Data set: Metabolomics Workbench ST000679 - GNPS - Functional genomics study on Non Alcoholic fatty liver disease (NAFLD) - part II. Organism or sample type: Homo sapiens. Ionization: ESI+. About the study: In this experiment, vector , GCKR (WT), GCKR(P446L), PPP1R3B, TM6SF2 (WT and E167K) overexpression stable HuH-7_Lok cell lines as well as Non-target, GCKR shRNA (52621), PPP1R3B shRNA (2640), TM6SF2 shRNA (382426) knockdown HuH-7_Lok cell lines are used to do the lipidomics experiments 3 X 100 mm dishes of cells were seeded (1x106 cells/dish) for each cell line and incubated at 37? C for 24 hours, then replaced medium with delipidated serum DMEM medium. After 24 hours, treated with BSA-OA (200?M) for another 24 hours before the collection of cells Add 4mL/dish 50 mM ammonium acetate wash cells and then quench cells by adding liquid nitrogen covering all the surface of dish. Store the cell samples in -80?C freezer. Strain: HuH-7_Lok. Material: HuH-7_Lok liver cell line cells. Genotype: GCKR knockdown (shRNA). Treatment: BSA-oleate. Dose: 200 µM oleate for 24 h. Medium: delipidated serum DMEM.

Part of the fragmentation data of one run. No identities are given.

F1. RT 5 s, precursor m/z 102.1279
Ion m/z       norm. int.
===========================
58.0663       2
60.0451       100
60.0815       20
102.1245      75

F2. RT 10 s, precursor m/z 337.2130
Ion m/z       norm. int.
===========================
59.0624       100
216.9482      2
254.1466      1
279.0923      6
337.2124      61

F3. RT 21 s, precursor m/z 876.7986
Ion m/z       norm. int.
===========================
265.2437      1
575.4855      4
576.4898      4
577.5002      100
603.5157      44
604.5176      2
605.5260      6
859.7465      3

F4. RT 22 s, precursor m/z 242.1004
Ion m/z       norm. int.
===========================
112.8947      19
114.8936      22
153.0485      1
160.0337      100
165.9669      12
165.9937      1
167.9639      4
177.9590      2
181.9597      6
183.0036      16
183.0542      2
186.8316      4
188.8236      14
224.0859      5

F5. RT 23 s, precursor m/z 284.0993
Ion m/z       norm. int.
===========================
109.9195      1
112.8948      20
114.8930      13
120.0016      3
120.9641      3
135.0289      16
136.9377      2
149.9916      3
151.9510      6
152.0554      100
156.0384      2
165.9654      6
165.9800      1
166.9488      2
167.9567      2
185.9346      3
185.9593      12
201.9329      80
202.0074      1
202.0661      2
202.9651      12
207.9821      1
208.0151      11
209.9973      5
210.0128      3
210.0480      1
223.9726      2
225.0582      3
225.9728      4
226.0236      13
226.0493      3
245.9504      8
247.9557      3
284.1011      24

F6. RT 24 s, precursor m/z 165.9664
Ion m/z       norm. int.
===========================
51.0227       1
77.0372       11
79.0525       2
91.0527       3
93.0663       3
102.0394      1
103.0511      23
107.0462      2
118.0595      1
120.0772      100
131.0454      3
149.0555      3

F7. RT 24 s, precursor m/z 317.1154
Ion m/z       norm. int.
===========================
136.9395      100
166.9498      2
218.9427      45
234.9165      23
256.9823      3
317.1154      16

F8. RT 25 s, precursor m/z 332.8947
Ion m/z       norm. int.
===========================
136.9395      100
168.9478      5
234.9167      78
332.8945      32

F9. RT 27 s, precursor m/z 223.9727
Ion m/z       norm. int.
===========================
57.0349       3
57.0772       2
59.0517       8
73.0664       27
89.0570       1
94.9302       2
110.0985      2
112.8944      8
117.0923      7
131.1066      16
149.0380      2
149.9932      2
150.0264      2
151.1025      2
163.9753      2
165.9612      1
165.9775      2
165.9921      3
175.1402      2
182.0534      2
189.0717      1
189.1464      5
205.9617      5
207.0535      1
207.1012      1
207.1598      73
207.1960      2
223.9706      100

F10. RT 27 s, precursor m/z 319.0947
Ion m/z       norm. int.
===========================
94.9291       1
112.8953      1
122.9220      1
136.9389      16
138.9375      23
191.9842      1
207.0181      1
218.9433      5
220.8988      1
220.9417      13
227.2208      1
229.9800      1
234.9151      1
236.9161      8
258.9964      1
274.9084      1
282.9882      1
302.1854      1
319.0978      100

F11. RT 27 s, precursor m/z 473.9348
Ion m/z       norm. int.
===========================
112.8976      13
136.9362      13
165.9659      20
166.9513      8
179.9987      13
181.9621      7
191.9794      6
195.9773      95
207.0434      8
208.0160      9
222.9873      11
234.9125      8
265.0586      6
277.9805      6
292.8791      8
293.9445      6
293.9648      17
294.0542      6
301.9838      10
339.9875      5
355.0632      5
367.1429      5
373.9687      6
375.9312      8
375.9563      100
375.9935      6
391.1516      5
391.9199      7
391.9435      9
391.9932      16
404.9520      6
411.8861      6
413.9590      15
420.9630      11
473.9325      98

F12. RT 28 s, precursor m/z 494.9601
Ion m/z       norm. int.
===========================
136.9414      40
150.9742      18
166.9491      61
212.8455      18
222.9883      14
234.9249      10
237.9865      13
239.1095      13
261.9221      17
284.9711      9
296.0634      12
298.9366      9
314.9042      18
314.9858      43
315.0793      12
315.1018      12
318.9215      10
330.9615      100
331.0734      20
337.9009      10
396.9324      33
396.9915      19
397.0932      22
397.1582      33
397.1863      14
412.9122      11
413.0766      11
432.9711      11
434.8851      11
435.0284      27
435.1192      17
435.1398      9
450.9889      9
494.9623      79

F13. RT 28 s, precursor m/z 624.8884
Ion m/z       norm. int.
===========================
166.9525      48
195.9777      13
204.0874      52
261.9313      12
264.9246      13
281.0162      12
316.9260      31
332.8915      46
346.9296      53
346.9756      19
347.1189      25
362.9085      31
362.9388      26
378.9326      14
389.9800      14
394.9880      32
410.1607      15
425.1376      100
427.1260      15
428.9261      23
429.0534      26
485.1452      20
526.9124      67
526.9470      35
527.1119      50
527.2273      17
542.8453      21
551.1639      17
565.0547      17
565.0916      17
608.0788      18
624.8951      62

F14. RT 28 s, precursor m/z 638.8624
Ion m/z       norm. int.
===========================
136.9396      14
160.9011      15
166.9464      17
294.8764      32
294.9276      65
316.9045      13
316.9205      17
319.8952      17
337.2695      13
339.2921      20
360.9518      45
376.9247      74
383.1549      14
392.8954      23
398.9066      14
425.1307      100
426.1407      67
427.1158      15
442.9725      35
458.9155      15
458.9387      51
496.9096      32
540.7280      16
540.9210      80
556.8414      22
556.8880      22
578.9329      23
594.8943      17
603.5561      17

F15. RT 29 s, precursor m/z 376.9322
Ion m/z       norm. int.
===========================
112.8933      2
114.8911      3
136.9384      13
136.9737      5
138.9347      4
166.9495      5
176.8763      2
180.9584      2
191.9821      1
195.9746      1
212.9603      6
229.9758      4
256.9661      11
261.9221      2
277.0682      2
277.0846      2
278.8952      10
278.9532      15
279.0440      6
279.0925      10
279.1230      2
279.1528      2
279.1949      2
294.8748      7
294.9284      43
295.0152      12
295.1009      7
295.1266      4
295.1463      7
317.0397      3
317.0578      2
317.1031      2
319.0905      2
332.9289      2
359.2326      4
376.9332      100

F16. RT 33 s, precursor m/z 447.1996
Ion m/z       norm. int.
===========================
59.0619       7
60.0666       4
60.0819       3
105.0698      5
106.0770      2
111.0454      2
119.0876      4
129.0548      5
133.0642      100
147.0591      3
149.0240      2
149.0619      2
151.0710      2
166.9543      2
243.0978      1
261.1089      2
265.1089      2
279.1260      27
289.1217      2
297.1299      34
304.9784      2
313.1267      3
349.1386      4
349.1846      3
364.2036      2
364.9742      4
365.1699      4
365.1888      3
387.1338      2
388.1654      2
411.1722      13
416.2122      3
429.1924      88
430.1861      11

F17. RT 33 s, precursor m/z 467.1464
Ion m/z       norm. int.
===========================
119.0650      2
136.9360      1
137.0789      5
138.9364      1
153.1328      1
162.0325      2
166.9443      1
173.1521      1
189.0427      2
218.9355      1
223.1544      1
245.2183      2
255.0836      4
293.1712      1
295.2217      1
300.9482      1
302.8979      1
309.2315      1
317.1205      2
337.0226      1
338.0216      4
355.1243      1
369.1034      2
369.1481      2
369.1778      2
369.2043      4
385.1549      4
393.0844      2
394.0756      9
406.9245      3
406.9449      3
409.1567      4
409.1964      2
414.3139      3
450.1504      13
467.1521      100

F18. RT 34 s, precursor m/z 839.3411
Ion m/z       norm. int.
===========================
425.1364      33
453.1671      100
839.3425      14

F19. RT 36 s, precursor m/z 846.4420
Ion m/z       norm. int.
===========================
119.0858      11
135.0803      3
281.1388      7
295.1180      2
397.2003      2
413.8949      1
415.2117      100
432.2388      51
846.4443      24

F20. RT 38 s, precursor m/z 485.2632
Ion m/z       norm. int.
===========================
69.0455       1
71.0614       24
283.1795      1
416.2135      1
425.1317      2
450.3350      1
468.3006      1
485.2642      100

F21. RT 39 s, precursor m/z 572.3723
Ion m/z       norm. int.
===========================
72.0811       1
89.1083       5
133.0893      1
141.1394      1
156.0751      2
156.1471      1
157.1293      1
158.1644      100
327.2038      1
371.2247      3
415.2135      3
438.2050      1
453.1474      1
454.1582      1
455.1706      2
513.1671      2
513.1953      1
537.3908      2
555.4014      2
555.4416      2
572.3688      32

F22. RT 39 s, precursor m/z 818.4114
Ion m/z       norm. int.
===========================
119.0859      10
135.0807      2
267.1245      1
281.1395      5
295.1227      1
331.1291      2
387.1870      24
397.2006      1
404.2100      10
413.8787      1
415.1669      1
415.2109      100
432.2374      55
453.1670      3
454.1695      2
818.4206      38

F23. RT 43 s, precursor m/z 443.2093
Ion m/z       norm. int.
===========================
59.0626       3
88.1101       1
91.0534       1
102.1239      1
107.0851      1
111.0415      1
117.0657      1
119.0846      47
133.0637      2
133.0788      1
170.1529      3
184.0760      1
271.0986      1
278.2517      1
278.9540      3
292.1345      2
293.1340      1
300.9863      2
301.1369      5
309.1301      1
322.9766      1
323.1567      3
339.0021      2
339.3017      2
347.0603      1
360.9568      4
361.0060      2
383.2434      1
385.2996      1
408.3154      1
425.2607      2
425.2846      1
425.3062      2
426.2496      2
426.3205      4
443.2062      100

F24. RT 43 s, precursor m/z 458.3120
Ion m/z       norm. int.
===========================
88.1123       3
89.0585       2
103.0391      2
115.0559      2
119.0845      33
120.0874      3
121.0632      2
131.0696      3
133.0633      3
135.0820      5
149.0196      2
149.0954      2
165.0885      2
197.1146      7
209.1225      5
230.2471      2
233.1790      3
265.1488      5
271.1578      2
279.1597      2
283.1544      4
307.1299      3
315.1888      2
329.1609      24
405.3106      2
413.1958      3
415.2041      3
415.2207      5
423.1833      2
423.2232      2
423.3015      2
440.2746      6
441.2047      92
441.2850      6
441.3177      11
458.3092      100

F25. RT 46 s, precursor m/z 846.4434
Ion m/z       norm. int.
===========================
119.0859      9
135.0805      2
281.1392      6
295.1180      1
397.2031      2
415.2129      100
432.2403      35
846.4471      20

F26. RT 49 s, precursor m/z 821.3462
Ion m/z       norm. int.
===========================
407.1388      13
407.1818      7
437.1946      9
453.1671      100
821.3503      22

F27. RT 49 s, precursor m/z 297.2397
Ion m/z       norm. int.
===========================
57.0744       2
59.0636       1
67.0556       1
93.0351       2
95.0833       1
109.0994      3
121.0254      3
121.0343      3
122.0331      4
123.1131      2
133.0665      8
133.1053      1
135.1156      3
139.0786      2
145.1047      2
149.0228      100
150.0266      98
160.1259      1
165.1295      1
178.1628      3
181.0692      1
183.1335      2
203.1926      1
205.0871      13
206.0894      27
214.1585      8
233.2296      4
248.9914      3
255.1492      3
261.2237      3
279.1678      3
279.1949      3
279.2316      21
280.1629      37
281.0422      3
297.2393      29

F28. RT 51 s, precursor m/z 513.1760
Ion m/z       norm. int.
===========================
98.9191       1
99.0916       3
110.9753      1
119.0851      2
124.9947      1
133.0889      1
135.0756      1
136.9909      1
155.0042      1
167.0010      1
185.0120      1
191.0409      1
215.0375      2
217.0546      1
229.0511      2
233.0483      2
245.0337      2
245.0510      1
247.0737      1
259.0620      1
271.0575      1
275.0578      1
281.1416      1
289.0784      1
319.0860      7
379.1061      6
415.2148      5
423.1536      1
437.1883      1
453.1589      44
455.1633      1
455.1823      1
471.1692      1
478.3840      1
496.3700      1
513.1806      100

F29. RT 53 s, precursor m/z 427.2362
Ion m/z       norm. int.
===========================
59.0626       22
119.0850      1
262.9835      1
410.3208      3
427.2358      100

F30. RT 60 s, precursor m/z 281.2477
Ion m/z       norm. int.
===========================
57.0709       1
67.0584       2
69.0722       2
81.0726       2
83.0861       2
84.0819       2
91.0352       1
93.0387       2
98.9776       1
107.0861      1
119.0829      2
121.0285      4
121.0962      2
122.0350      2
123.0323      3
123.1173      2
127.0845      3
133.0648      13
133.0992      2
135.0794      6
137.1345      1
149.0225      49
150.0257      77
151.0270      100
151.1087      2
155.0524      2
161.1305      2
165.1321      2
205.0880      3
206.0883      6
207.0910      16
239.1342      2
245.2191      2
253.2508      2
263.2411      4
281.2461      19

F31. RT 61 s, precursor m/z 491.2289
Ion m/z       norm. int.
===========================
59.0628       15
184.0765      1
340.1719      2
413.2121      3
417.1558      3
431.0871      3
431.1472      5
431.2624      4
456.2369      1
491.2318      100

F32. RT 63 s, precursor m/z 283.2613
Ion m/z       norm. int.
===========================
55.0556       5
57.0762       5
81.0668       17
83.0483       6
93.0685       9
95.0891       9
102.9704      22
114.9607      100
119.0812      17
121.1022      22
122.1011      10
125.0958      38
126.0955      17
140.0326      14
140.0757      14
151.0314      15
156.1008      11
162.9855      12
163.1455      16
165.1219      16
171.0252      69
180.1256      16
181.1604      12
200.0897      39
227.0787      9
227.0925      14
237.1611      19
241.1624      21
247.2495      34
250.9954      5
265.2229      5
265.2448      25
265.2620      10
266.1455      15
266.2155      35
283.2594      59

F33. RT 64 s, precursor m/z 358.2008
Ion m/z       norm. int.
===========================
59.0628       3
88.1124       2
91.0569       5
97.0625       1
109.1062      1
119.0819      3
133.0979      1
149.0269      10
152.0615      4
165.0706      2
168.0625      1
173.1357      3
191.1462      1
193.1957      2
205.0840      5
205.0983      1
229.0425      5
239.0744      1
256.9648      34
258.9520      2
265.0728      4
281.2458      3
298.0028      5
300.2800      2
300.2975      2
309.2453      2
313.1440      23
323.2560      6
323.2818      2
341.0940      100
341.1332      2
341.1518      2
341.2088      4
341.2712      8
358.2017      94

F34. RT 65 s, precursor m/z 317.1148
Ion m/z       norm. int.
===========================
57.0734       1
69.0712       1
81.0724       1
98.9746       1
142.1280      1
156.1424      1
182.1571      1
192.1896      1
236.2363      1
246.2280      1
254.2540      2
256.9647      2
264.2372      1
281.2459      2
281.2656      1
282.2511      18
299.2684      2
300.2093      1
300.2639      11
317.1142      100

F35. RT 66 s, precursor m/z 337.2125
Ion m/z       norm. int.
===========================
59.0625       83
59.0889       1
105.0707      1
119.0910      1
129.0750      2
133.0649      8
144.0948      1
145.1012      1
157.0990      2
159.1182      4
187.1124      4
216.9562      1
216.9947      1
236.1441      2
254.1547      1
277.1421      2
279.0939      8
296.1720      1
319.1937      1
319.2274      3
319.2668      2
320.2284      1
337.2122      100

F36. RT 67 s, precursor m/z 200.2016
Ion m/z       norm. int.
===========================
54.9891       6
57.0727       2
71.9517       4
88.0764       3
98.9757       100
102.0940      4
109.0940      2
116.9878      2
140.0014      24
158.9976      12
159.0324      14
165.0881      2
200.2009      61

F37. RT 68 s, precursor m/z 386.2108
Ion m/z       norm. int.
===========================
57.0718       4
88.1132       3
119.0844      5
131.0866      2
133.0655      4
135.0807      2
137.0605      3
145.1099      1
157.0977      4
159.0801      12
159.1162      3
163.1434      2
167.0652      2
173.1340      7
187.1112      5
187.1431      3
201.1237      8
215.1417      28
219.1386      15
266.1584      2
301.2068      2
308.1913      3
313.1181      100
319.2224      6
327.0747      3
333.2469      2
333.2806      4
350.2644      1
351.2034      3
351.2472      5
351.2717      3
369.1153      3
369.1854      31
369.2512      3
369.3073      4
386.2087      67

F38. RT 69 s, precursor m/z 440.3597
Ion m/z       norm. int.
===========================
57.0716       1
71.0886       1
85.1032       1
89.0590       5
133.0847      10
141.1607      1
177.1100      4
180.9790      1
195.1198      2
198.9904      1
221.1353      1
229.2135      2
239.1480      2
265.1656      1
283.1744      25
299.2638      1
339.2212      1
377.2927      1
405.2530      1
422.3510      1
423.2313      1
423.3279      67
440.3535      100

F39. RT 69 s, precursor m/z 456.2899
Ion m/z       norm. int.
===========================
59.0633       100
60.0632       12
60.0842       6
88.1128       49
102.1226      5
133.0689      8
156.1354      37
161.0921      12
185.0779      6
239.1527      5
263.1263      7
396.2402      8
397.1993      38
397.2281      12
412.2673      24
439.2593      4
439.3498      13

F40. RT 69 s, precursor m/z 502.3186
Ion m/z       norm. int.
===========================
59.0623       4
60.0648       2
83.0878       1
88.0790       2
88.1124       18
95.0880       1
119.0872      2
121.0996      4
122.0708      4
123.0703      2
129.0550      1
133.0987      2
135.0829      3
135.1233      2
143.0859      1
147.1121      3
163.1461      2
177.1277      3
187.1458      2
201.1588      1
203.1805      5
269.2307      4
304.1916      2
313.2797      6
359.2122      1
360.1463      1
361.2729      100
381.2514      2
381.2770      4
415.1895      5
420.1957      7
457.2529      2
484.2826      3
485.2514      2
485.3389      7
485.3640      3
